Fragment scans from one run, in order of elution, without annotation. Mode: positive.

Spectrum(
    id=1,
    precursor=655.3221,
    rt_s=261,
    mz_array=[102.0504,110.0683,120.0791,129.1001,130.0482,136.0704,137.0723,173.1242,175.1120,185.1593,189.0827,197.1240,201.1176,213.0822,213.1541,217.0761,218.0774,226.1499,259.0848,282.1720,330.1625,354.1571],
    intensity_array=[239,244,314,753,203,496,280,362,306,360,485,377,432,236,211,999,203,273,216,246,432,301]
)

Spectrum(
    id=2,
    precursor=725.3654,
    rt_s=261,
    mz_array=[98.0585,110.0680,126.0518,129.1000,136.0724,155.1123,167.1130,175.1154,183.1088,183.1438,195.0846,195.1083,200.1339,201.1386,211.1375,228.1292,325.1777,514.5765,547.2638,579.2771,580.2786,722.8385],
    intensity_array=[185,267,398,377,239,337,239,268,217,660,164,487,999,225,727,208,752,163,216,405,204,274]
)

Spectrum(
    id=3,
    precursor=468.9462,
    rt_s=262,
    mz_array=[110.0683,120.0773,129.0984,156.0727,159.1087,169.0904,173.1236,183.1435,185.1596,186.1191,187.0995,187.1392,195.1151,197.1213,199.1736,201.1192,205.0900,211.1382,213.1545,228.1252,252.1347,285.1534],
    intensity_array=[455,190,554,864,999,187,246,294,254,243,321,353,155,168,507,374,175,181,178,159,194,143]
)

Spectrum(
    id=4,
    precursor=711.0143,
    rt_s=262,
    mz_array=[102.0523,110.0661,120.0764,129.0991,130.0835,136.0712,171.1077,173.1235,183.1454,199.0649,201.1171,211.1373,212.0960,213.0801,227.0609,245.0718,258.1034,314.0905,332.1048,399.1791,658.3312,659.3400],
    intensity_array=[564,745,564,999,415,734,485,904,728,534,748,399,465,472,653,578,377,615,648,439,644,397]
)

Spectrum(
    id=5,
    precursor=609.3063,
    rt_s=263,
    mz_array=[110.0700,120.0803,129.1007,130.0649,130.0876,136.0736,156.0756,169.0933,173.1307,177.0999,185.0897,187.1056,200.1404,201.1219,205.0949,222.1213,226.1512,229.1187,243.1061,255.1420,269.1179,303.0834],
    intensity_array=[388,816,809,237,249,485,738,338,259,999,380,350,303,340,259,262,262,267,256,459,321,725]
)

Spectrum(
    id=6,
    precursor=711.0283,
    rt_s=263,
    mz_array=[110.0706,120.0774,127.0853,129.0654,129.1012,136.0731,169.1308,173.0894,173.1269,183.1475,201.1221,205.1002,212.1033,226.1169,245.0743,298.1380,314.0965,332.1077,356.1463,399.1790,589.2771,658.3457],
    intensity_array=[471,364,298,328,999,258,265,248,367,397,741,255,319,278,560,255,255,486,270,260,278,412]
)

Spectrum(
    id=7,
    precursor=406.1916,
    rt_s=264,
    mz_array=[91.0520,110.0714,111.0752,120.0787,135.0655,136.0745,156.0760,162.1009,166.0605,174.0898,192.1021,207.1226,235.1163,237.1218,238.1248,257.1350,283.1455,285.1346,303.1426,304.1474,400.1938,401.2050],
    intensity_array=[166,930,149,402,149,904,199,341,537,234,257,213,647,999,224,195,179,246,447,181,279,180]
)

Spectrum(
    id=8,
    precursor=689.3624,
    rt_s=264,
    mz_array=[104.0529,110.0712,115.0861,120.0788,129.1018,130.0630,136.0719,141.0661,155.0818,159.0771,173.0915,173.1273,183.1450,185.0903,187.0677,201.1220,215.1013,217.0830,229.1158,258.1080,283.1782,328.1833],
    intensity_array=[530,546,390,430,895,376,374,407,397,530,379,569,423,370,669,999,569,428,579,595,388,434]
)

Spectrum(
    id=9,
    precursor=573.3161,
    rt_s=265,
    mz_array=[102.0530,110.0701,129.1011,143.0803,145.0977,155.0829,159.0780,171.1121,173.0865,185.0877,186.1231,200.1389,201.1235,213.0851,229.1194,235.1143,237.1279,258.1382,270.1075,341.1825,359.1920,360.2219],
    intensity_array=[373,862,999,364,364,418,819,531,376,418,654,340,723,635,505,340,350,432,345,357,321,378]
)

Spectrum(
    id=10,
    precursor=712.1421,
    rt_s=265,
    mz_array=[101.0700,110.0700,129.1026,136.0746,141.0654,141.0984,158.0924,183.1494,186.0866,198.0843,201.1238,213.0913,216.1345,226.1567,245.0762,261.1243,268.1615,296.1594,298.1352,309.1503,441.1714,556.3301],
    intensity_array=[212,544,999,410,220,211,225,212,313,205,256,251,198,261,199,193,191,280,195,198,264,211]
)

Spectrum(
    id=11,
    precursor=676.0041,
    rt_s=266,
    mz_array=[102.0555,104.0529,110.0704,120.0806,129.0662,129.1001,130.0642,136.0747,159.0911,160.0938,186.1254,187.0727,187.1074,201.1221,213.0865,221.0898,226.1528,245.0756,247.1095,258.1069,266.1241,675.9992],
    intensity_array=[335,321,770,239,305,799,232,947,999,253,325,310,326,345,364,327,307,250,278,464,412,311]
)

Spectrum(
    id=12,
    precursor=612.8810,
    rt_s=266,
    mz_array=[120.0795,129.1020,130.1047,136.0747,141.0995,185.0897,199.1071,201.1227,213.0866,215.1381,216.1407,226.1167,226.1527,240.1322,242.1823,251.0991,269.1264,271.1714,286.1790,298.1325,494.7344,585.3189],
    intensity_array=[305,595,286,258,213,143,126,191,202,999,138,171,249,253,142,136,132,143,171,126,130,175]
)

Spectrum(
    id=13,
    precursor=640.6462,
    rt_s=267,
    mz_array=[120.0798,129.1011,143.1190,159.0882,181.0606,185.0922,185.1605,199.0700,201.1218,213.0881,215.1390,216.0966,217.0812,227.0990,229.1156,245.0755,260.1941,312.1527,316.1488,358.1588,461.2857,503.2154],
    intensity_array=[148,169,113,108,118,130,104,184,191,156,102,105,999,107,107,491,157,178,110,147,112,109]
)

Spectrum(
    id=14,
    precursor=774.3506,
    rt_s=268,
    mz_array=[110.0678,126.0546,129.1004,136.0746,155.0792,157.1309,158.0420,159.0928,185.1267,187.1059,201.1235,226.1143,229.1154,231.0613,273.0706,360.1017,388.0993,389.0952,473.1859,501.1798,502.1832,572.2177],
    intensity_array=[282,183,401,212,222,207,255,220,220,330,354,255,310,636,530,305,866,214,459,999,207,425]
)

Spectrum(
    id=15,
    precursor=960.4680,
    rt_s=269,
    mz_array=[110.0693,126.0536,129.0998,136.0731,141.1021,169.0944,169.1299,201.1209,245.0744,312.1579,333.1553,358.1642,427.1801,445.1871,460.2699,556.2253,673.2953,858.3936,950.5794,954.4813,956.8807,957.1794],
    intensity_array=[310,304,999,299,252,297,210,272,442,229,256,274,213,278,283,351,333,213,274,211,398,286]
)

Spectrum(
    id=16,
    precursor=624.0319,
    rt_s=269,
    mz_array=[393.9698,413.9761,415.9718,455.9866,475.9927,477.9886,540.0052,541.0078,558.0165,622.0302,624.0350],
    intensity_array=[32,20,21,30,26,51,131,21,41,999,28]
)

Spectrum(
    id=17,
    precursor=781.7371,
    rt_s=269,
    mz_array=[110.0724,120.0798,129.0998,130.0492,141.1015,143.0801,173.0911,214.1174,218.1149,240.1306,241.1346,242.1534,244.1299,257.1596,285.1538,311.1711,356.1915,382.2076,427.2284,568.2808,591.2769,779.3859],
    intensity_array=[335,513,686,466,428,322,360,959,559,457,325,397,414,345,999,649,793,324,959,329,334,594]
)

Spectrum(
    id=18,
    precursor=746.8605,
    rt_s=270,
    mz_array=[110.0729,120.0785,129.1014,185.1620,195.1128,197.0928,200.1399,201.1206,215.1044,226.1541,229.1163,230.1147,245.0730,250.1178,284.1557,300.1534,301.1577,371.1889,372.1940,426.1927,438.1837,484.2709],
    intensity_array=[235,200,458,160,190,163,166,919,166,212,999,168,184,185,161,729,333,873,278,206,167,238]
)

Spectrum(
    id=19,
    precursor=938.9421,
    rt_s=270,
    mz_array=[129.1017,130.0491,147.0759,155.0825,181.0597,185.0913,200.0999,201.1236,212.0960,216.0960,217.0826,229.1159,230.1136,260.1568,284.1567,287.1344,315.1647,316.1541,426.1963,715.3259,789.4371,812.0936],
    intensity_array=[366,340,652,273,305,268,297,962,238,541,286,881,229,999,264,268,281,366,251,290,249,264]
)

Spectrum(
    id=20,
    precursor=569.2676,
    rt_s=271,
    mz_array=[110.0694,120.0798,129.1013,136.0734,138.0657,166.0601,183.1111,192.0992,195.0868,201.1210,207.1209,217.1303,219.1105,235.1163,237.1211,238.1235,257.1370,265.1149,282.1118,283.1376,285.1327,400.1594],
    intensity_array=[781,252,342,244,108,144,137,178,92,224,137,91,144,285,999,176,145,313,101,91,144,100]
)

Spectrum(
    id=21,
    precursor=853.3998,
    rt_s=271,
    mz_array=[110.0709,115.0834,120.0805,129.1008,136.0750,141.0632,155.0820,183.1447,187.0716,199.1093,227.1043,229.1152,235.1146,237.1227,265.1153,285.1433,332.1365,342.0755,589.7766,598.2898,647.8140,853.3899],
    intensity_array=[401,292,570,624,384,273,304,294,294,349,278,391,401,999,403,363,287,301,399,337,354,551]
)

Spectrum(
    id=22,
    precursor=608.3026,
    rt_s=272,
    mz_array=[110.0698,111.0875,120.0790,127.0857,129.1015,141.0991,147.1111,155.0805,166.0836,169.1302,171.1107,173.1266,183.1461,186.1227,187.1430,201.1208,213.0848,226.1518,229.1145,240.1295,254.1449,370.2009],
    intensity_array=[561,208,590,203,999,236,190,188,240,183,376,425,185,180,297,465,252,268,205,195,188,174]
)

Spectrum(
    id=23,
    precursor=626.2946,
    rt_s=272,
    mz_array=[110.0689,120.0789,129.1022,130.0866,136.0715,183.1116,183.1501,187.1073,195.1089,200.1340,201.1200,226.1142,258.1410,351.9533,394.9691,415.9648,477.9877,541.0100,559.0104,622.0256,623.0277,624.0309],
    intensity_array=[55,105,86,53,89,77,69,66,54,125,91,53,54,63,74,74,54,73,102,94,999,453]
)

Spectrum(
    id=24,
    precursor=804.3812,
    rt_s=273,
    mz_array=[110.0729,120.0802,129.1021,185.1271,201.1230,203.0683,229.1189,231.0613,256.1675,316.1502,328.1516,344.1466,345.1483,373.1368,415.1849,416.1872,438.1875,486.2228,487.2273,599.3059,696.2855,698.3693],
    intensity_array=[190,200,160,198,173,225,309,396,244,265,220,912,245,212,930,232,261,999,230,602,211,222]
)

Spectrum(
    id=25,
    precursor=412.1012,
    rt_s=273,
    mz_array=[110.0719,118.0877,120.0797,129.1010,142.0383,143.1155,159.0921,197.1061,211.1506,212.1017,217.0833,227.1120,228.1402,231.0595,263.1060,282.9683,314.1333,315.1346,324.7070,332.1427,333.1471,334.1508],
    intensity_array=[78,70,160,164,73,82,152,69,87,127,71,86,100,133,70,82,999,117,105,841,97,104]
)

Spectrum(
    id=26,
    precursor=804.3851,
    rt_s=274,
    mz_array=[183.1501,185.1294,201.1208,203.0673,231.0628,256.1689,316.1539,344.1494,345.1528,371.1989,373.1360,415.1860,438.1873,441.2033,458.2276,468.2114,486.2272,487.2238,585.2846,599.3116,600.3138,696.2866],
    intensity_array=[208,275,204,289,370,472,229,929,222,234,320,999,282,192,337,205,630,327,186,349,215,340]
)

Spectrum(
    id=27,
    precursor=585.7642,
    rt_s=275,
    mz_array=[101.0713,110.0718,120.0815,129.1028,130.1028,143.1192,148.0610,155.1218,159.0926,166.0884,169.1336,173.1277,183.1132,187.1106,201.1235,207.1144,213.0889,226.1557,230.0814,235.1064,253.1216,358.1378],
    intensity_array=[182,429,869,752,277,217,195,180,275,999,173,192,171,282,343,239,322,258,271,317,727,199]
)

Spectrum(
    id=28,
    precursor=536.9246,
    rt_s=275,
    mz_array=[110.0726,120.0804,129.1028,136.0771,141.1045,155.0854,157.1333,173.1283,183.0802,183.1509,185.0584,185.1659,187.1087,201.1261,226.1558,229.1217,231.0598,235.1086,247.0748,298.1443,344.1483,361.1898],
    intensity_array=[253,424,999,208,186,188,252,374,205,212,343,222,173,258,229,225,290,174,197,288,306,180]
)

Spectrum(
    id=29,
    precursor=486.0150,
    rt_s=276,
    mz_array=[110.0689,120.0778,129.0988,130.1008,142.1213,158.0869,169.1287,175.1139,187.1008,198.1206,212.1355,215.1350,216.1295,227.0990,230.1446,240.1322,251.1414,284.1515,301.1771,316.1463,330.1583,416.2062],
    intensity_array=[306,281,999,332,262,258,388,288,212,227,219,242,211,234,204,206,280,223,230,213,230,218]
)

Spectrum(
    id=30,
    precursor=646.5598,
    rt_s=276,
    mz_array=[104.0500,110.0684,120.0779,129.0983,136.0729,169.1301,171.1084,175.1143,185.0888,186.0883,187.1039,187.1399,199.1033,201.1182,202.1208,206.0945,207.1071,213.0816,227.0973,251.1150,252.1206,279.1102],
    intensity_array=[355,363,728,999,230,263,253,246,206,236,208,242,250,332,218,386,381,355,226,988,355,207]
)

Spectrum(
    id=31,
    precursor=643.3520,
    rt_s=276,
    mz_array=[102.0500,110.0682,120.0781,127.0869,129.0998,130.1024,136.0733,171.1064,173.1214,185.0869,187.1040,199.1032,201.1193,206.0950,207.1081,226.1496,233.1611,243.1294,251.1150,269.1495,488.2719,549.3003],
    intensity_array=[294,514,999,292,994,297,753,325,331,431,349,423,738,514,389,340,278,341,813,264,271,369]
)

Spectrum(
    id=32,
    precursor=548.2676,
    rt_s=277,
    mz_array=[110.0677,120.0785,129.0997,136.0715,141.0616,152.0545,159.0874,167.0784,187.1024,187.1378,199.0694,200.1349,201.1179,213.0830,214.1141,215.1303,226.1096,233.1595,245.0718,284.1153,285.1490,427.2300],
    intensity_array=[290,390,963,435,421,333,417,430,620,999,351,371,437,467,304,297,387,322,415,290,299,320]
)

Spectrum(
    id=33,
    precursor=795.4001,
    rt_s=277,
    mz_array=[110.0691,120.0767,129.0986,136.0690,169.0934,175.1161,183.1433,185.0855,201.1197,226.1143,227.0971,240.1295,242.1095,244.0895,299.1323,310.1326,314.1320,328.1791,401.1645,418.2003,446.2208,501.2280],
    intensity_array=[258,407,999,307,270,266,311,349,522,305,313,386,268,313,328,266,268,266,292,302,305,260]
)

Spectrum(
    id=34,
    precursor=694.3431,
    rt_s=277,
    mz_array=[120.0780,129.0991,136.0716,155.0784,159.0862,169.1291,185.0877,195.1071,201.1191,212.0964,213.0862,226.1127,226.1494,245.0728,254.1421,283.1666,359.1659,430.2340,458.2290,490.2567,501.2720,694.3455],
    intensity_array=[407,887,457,920,395,644,417,372,575,530,461,370,999,388,524,702,546,721,544,760,411,444]
)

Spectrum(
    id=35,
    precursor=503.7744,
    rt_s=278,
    mz_array=[127.0825,129.0989,141.0626,155.0793,159.0732,169.1297,173.1236,175.1134,187.1019,197.1225,198.0798,201.0841,201.1172,213.0854,217.0768,227.1686,228.1279,230.1458,284.1562,286.1438,450.1760,498.2834],
    intensity_array=[289,999,272,460,252,526,225,407,381,265,214,235,232,283,340,222,214,310,200,248,213,270]
)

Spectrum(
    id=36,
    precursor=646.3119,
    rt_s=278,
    mz_array=[110.0684,120.0767,129.0985,136.0733,152.0518,155.0799,167.0787,169.0968,169.1283,173.1231,183.1065,187.1046,197.1208,201.0792,201.1183,206.0925,213.0794,215.0958,215.1302,226.1500,227.0970,328.1096],
    intensity_array=[530,285,999,261,222,269,203,306,273,199,213,256,191,198,306,192,254,189,228,387,194,225]
)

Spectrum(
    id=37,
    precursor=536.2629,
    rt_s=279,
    mz_array=[104.0490,120.0762,129.0971,132.0753,147.1070,171.1057,181.0904,199.0999,206.0918,207.1006,230.1408,233.1559,248.1509,251.1119,252.1146,261.1500,279.1059,282.1345,349.1937,428.2336,446.2449,447.2475],
    intensity_array=[131,497,84,75,99,70,83,95,410,77,76,110,259,999,125,74,174,105,112,75,447,102]
)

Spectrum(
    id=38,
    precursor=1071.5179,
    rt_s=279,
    mz_array=[120.0765,168.0585,204.0783,248.1523,251.1116,279.1067,330.1693,348.1210,349.1964,359.1807,366.1274,392.1867,428.2369,446.2452,447.2468,461.2053,479.2188,593.3096,594.3021,608.2726,680.3354,1071.5177],
    intensity_array=[37,54,85,61,56,105,54,40,37,49,56,63,74,713,155,97,42,65,40,48,96,999]
)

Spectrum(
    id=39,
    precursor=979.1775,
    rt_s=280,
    mz_array=[115.0805,129.0975,152.0492,155.0780,181.0524,187.0648,203.1341,204.0798,212.0925,243.1251,245.0620,272.1509,300.1437,316.1029,330.1320,330.1744,342.1156,342.1542,343.1194,384.1607,429.1851,871.8933],
    intensity_array=[378,229,261,361,250,523,265,286,250,695,223,390,999,263,229,227,269,361,300,257,448,280]
)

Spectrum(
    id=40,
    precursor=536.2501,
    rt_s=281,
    mz_array=[104.0461,120.0731,129.0938,130.0565,147.1034,171.1010,181.0849,199.0949,206.0865,207.0963,230.1345,233.1501,248.1450,251.1055,252.1081,279.0988,282.1260,330.1596,349.1855,428.2226,446.2332,447.2361],
    intensity_array=[170,647,105,90,121,94,134,122,473,117,82,137,266,999,130,152,120,96,114,95,474,102]
)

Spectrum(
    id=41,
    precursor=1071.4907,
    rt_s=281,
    mz_array=[120.0697,136.0671,204.0749,248.1430,251.1060,279.0983,282.1235,330.1625,331.1757,348.1146,381.1375,392.1801,428.2231,446.2322,447.2351,461.1938,479.2001,494.2150,593.2950,626.2629,680.3183,1071.4884],
    intensity_array=[39,49,47,84,89,136,39,60,38,40,43,59,127,674,173,89,48,39,80,38,51,999]
)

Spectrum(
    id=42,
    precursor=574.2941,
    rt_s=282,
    mz_array=[110.0680,129.0975,141.0977,159.0858,166.0553,170.0551,186.1171,199.1022,201.1170,209.1335,213.0805,214.1141,215.0941,220.1005,223.1487,227.0963,237.1276,238.1309,350.2065,355.1624,451.2540,471.2580],
    intensity_array=[399,703,228,999,451,311,409,155,180,267,147,218,147,433,203,255,885,163,365,158,196,208]
)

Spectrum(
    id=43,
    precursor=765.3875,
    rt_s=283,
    mz_array=[110.0680,129.0969,139.0800,159.0851,166.0558,169.0916,185.0865,186.1166,187.1005,201.1167,203.0567,209.1359,212.0954,214.1129,217.0764,220.1002,233.0896,237.1262,350.2059,351.2117,451.2518,525.7189],
    intensity_array=[347,999,211,251,463,272,304,310,177,265,177,340,379,248,295,456,183,705,334,197,211,189]
)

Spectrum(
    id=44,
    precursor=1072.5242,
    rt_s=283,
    mz_array=[120.0622,129.0982,136.0713,213.0785,223.0674,231.0926,235.1069,235.1374,241.0682,248.1518,259.0833,279.1083,374.1852,404.1367,415.2259,422.1382,428.2391,446.2493,447.2519,680.3311,1065.9633,1072.5286],
    intensity_array=[458,286,957,452,439,621,190,474,201,252,434,268,218,263,187,380,318,863,320,195,215,999]
)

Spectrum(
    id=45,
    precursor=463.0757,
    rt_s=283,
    mz_array=[102.0513,110.0656,120.0761,129.0947,130.0517,141.0281,147.1178,156.0199,158.0141,159.0701,159.0891,256.0668,271.8149,278.1039,287.0495,288.0529,289.0488,290.0522,354.1095,457.9788,460.2138,463.0814],
    intensity_array=[40,61,115,93,49,40,47,41,41,41,60,46,42,41,999,165,305,47,40,41,54,44]
)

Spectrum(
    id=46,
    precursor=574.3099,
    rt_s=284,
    mz_array=[110.0713,120.0779,129.1014,136.0720,141.1020,155.0809,159.0902,166.0583,167.0624,170.0580,173.1274,183.1483,186.1185,213.0853,214.1182,227.1018,237.1301,267.1066,400.2249,437.2124,458.3027,497.2809],
    intensity_array=[509,359,999,256,274,209,381,355,260,230,240,206,238,296,219,236,593,307,210,242,246,427]
)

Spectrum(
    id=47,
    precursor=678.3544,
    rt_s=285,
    mz_array=[120.0799,129.1021,130.0848,136.0747,141.1004,143.1129,173.1293,183.1492,185.0872,186.1219,191.1187,199.1068,200.1391,201.1237,212.1355,213.0870,219.1105,226.1540,227.1016,228.1303,332.1981,617.2977],
    intensity_array=[812,999,330,365,236,249,405,433,310,361,284,348,411,470,244,273,384,261,457,296,276,353]
)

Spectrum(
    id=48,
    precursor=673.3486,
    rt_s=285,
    mz_array=[110.0692,120.0824,129.1012,136.0735,141.1037,147.1120,155.0808,159.0908,167.0854,184.0729,185.0924,187.1082,199.1062,201.1232,213.0873,223.1533,226.1158,226.1531,227.1008,251.1243,283.1671,284.1328],
    intensity_array=[293,220,999,238,245,241,452,236,195,223,265,244,219,279,431,217,257,250,330,270,202,299]
)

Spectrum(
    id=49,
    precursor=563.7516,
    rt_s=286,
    mz_array=[110.0679,120.0777,136.0719,137.0753,166.0567,174.0849,192.0955,193.0934,201.1183,207.1190,235.1137,236.1158,237.1173,238.1193,257.1343,265.1126,285.1271,364.1678,382.1419,382.1762,400.1506,497.2031],
    intensity_array=[271,202,289,123,127,78,139,71,72,78,319,84,999,187,107,99,129,97,87,181,143,168]
)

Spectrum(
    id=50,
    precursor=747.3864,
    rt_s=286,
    mz_array=[159.0718,173.0866,185.0859,188.0661,201.1184,205.0909,254.1426,258.1378,272.1515,286.1696,313.1422,318.1745,341.1744,359.1830,394.1979,412.2083,413.2127,426.2218,430.2179,431.2195,543.3000,544.3047],
    intensity_array=[368,272,186,178,231,400,372,387,197,225,602,357,629,241,214,999,265,214,679,197,550,218]
)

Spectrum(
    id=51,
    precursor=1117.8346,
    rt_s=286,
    mz_array=[129.1007,130.0447,148.0546,168.0683,217.0763,243.1222,245.0701,246.0726,279.0944,298.1351,358.1539,427.1706,445.1870,446.1831,556.2123,557.2119,574.2245,646.2904,655.2825,673.2858,786.3763,892.3904],
    intensity_array=[144,118,145,112,291,162,999,177,267,111,493,148,146,117,363,191,192,119,121,291,136,350]
)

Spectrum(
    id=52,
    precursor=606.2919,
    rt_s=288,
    mz_array=[110.0694,111.0730,120.0786,129.0994,136.0725,167.0898,169.1310,185.0938,186.1229,201.1193,213.0811,217.1287,226.1529,228.1662,235.1163,237.1180,265.1164,284.1495,285.1342,400.1533,441.1931,600.2787],
    intensity_array=[999,259,439,988,438,183,263,203,256,318,194,269,229,198,364,546,223,203,185,201,346,199]
)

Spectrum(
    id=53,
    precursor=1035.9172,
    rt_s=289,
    mz_array=[158.0409,231.0565,256.1624,273.0640,360.1041,370.0849,388.0927,426.1457,473.1817,501.1773,502.1790,555.1925,572.2130,573.2098,574.2134,643.2452,644.2546,756.3301,757.3418,855.3951,1002.3485,1035.9177],
    intensity_array=[133,245,223,173,128,184,750,133,350,994,205,138,729,302,223,999,315,220,156,191,158,206]
)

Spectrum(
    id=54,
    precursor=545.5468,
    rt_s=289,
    mz_array=[110.0681,129.1008,130.0631,132.0785,136.0716,159.0885,160.0928,164.1160,166.0578,170.0569,186.1193,201.1183,209.1360,215.1005,220.1057,237.1299,238.1333,251.1430,267.1764,350.2108,451.2587,516.3029],
    intensity_array=[377,883,211,239,200,999,194,184,599,513,391,262,265,222,293,976,213,238,203,412,318,281]
)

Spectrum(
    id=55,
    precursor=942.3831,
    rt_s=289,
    mz_array=[120.0791,183.1450,213.0796,231.0553,237.1315,273.0670,344.1504,369.1194,388.0927,389.0964,473.1839,474.1822,501.1743,502.1719,503.1795,572.2144,573.2181,643.2493,644.2556,701.2308,756.3246,930.3140],
    intensity_array=[348,257,275,341,314,300,243,259,728,433,596,248,888,362,319,999,342,692,327,262,307,251]
)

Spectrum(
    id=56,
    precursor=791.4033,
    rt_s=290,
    mz_array=[110.0662,129.0981,136.0710,159.0880,166.0571,169.0901,183.1426,186.1213,199.1010,201.1180,209.1335,213.0843,227.0994,237.1291,238.1316,240.1258,241.1322,350.2085,352.1864,451.2537,659.3325,660.3383],
    intensity_array=[193,711,180,261,620,244,265,174,221,197,191,195,236,999,187,210,177,424,180,175,504,207]
)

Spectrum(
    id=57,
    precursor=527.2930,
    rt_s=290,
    mz_array=[102.0660,110.0658,120.0765,124.0792,129.0983,130.0857,133.0843,136.0732,142.0850,144.0742,146.0912,152.0514,177.1104,185.0897,193.1227,201.1175,213.0814,226.1561,241.0789,245.0694,307.0589,344.1338],
    intensity_array=[341,362,589,303,999,271,238,266,286,377,324,266,299,235,299,390,319,258,255,240,253,263]
)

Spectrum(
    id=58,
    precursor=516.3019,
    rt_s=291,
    mz_array=[120.0773,121.0768,129.0984,133.0815,136.0702,144.0740,155.0777,175.0663,175.1106,185.0878,201.1167,213.0822,223.1037,226.1457,244.1309,254.1498,283.1416,284.1225,286.1462,303.1714,304.1229,408.2118],
    intensity_array=[999,280,991,448,448,335,293,263,307,404,592,518,465,324,288,343,288,310,332,260,315,313]
)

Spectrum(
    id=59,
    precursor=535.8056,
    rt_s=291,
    mz_array=[110.0706,120.0766,127.0825,129.0986,132.0732,136.0697,155.0923,166.0532,166.0820,170.0582,187.1029,194.0868,197.1226,201.1178,217.0761,225.1163,228.1294,237.1275,258.1009,313.1218,479.2202,511.3015],
    intensity_array=[360,999,262,733,229,301,231,220,274,220,231,241,348,424,299,299,260,220,255,222,245,258]
)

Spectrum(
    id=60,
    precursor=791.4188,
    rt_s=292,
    mz_array=[110.0705,129.1016,159.0903,166.0596,173.1247,186.1236,199.1074,201.1217,209.1392,220.1068,227.1026,229.1168,237.1331,238.1356,240.1323,244.0878,251.1493,350.2187,416.2588,451.2645,659.3426,660.3452],
    intensity_array=[302,425,305,451,153,235,224,224,280,341,206,146,999,207,210,155,179,382,201,236,461,193]
)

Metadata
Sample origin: Homo sapiens
Instrument: maXis
This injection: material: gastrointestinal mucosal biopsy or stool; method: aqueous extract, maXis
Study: Human dataset
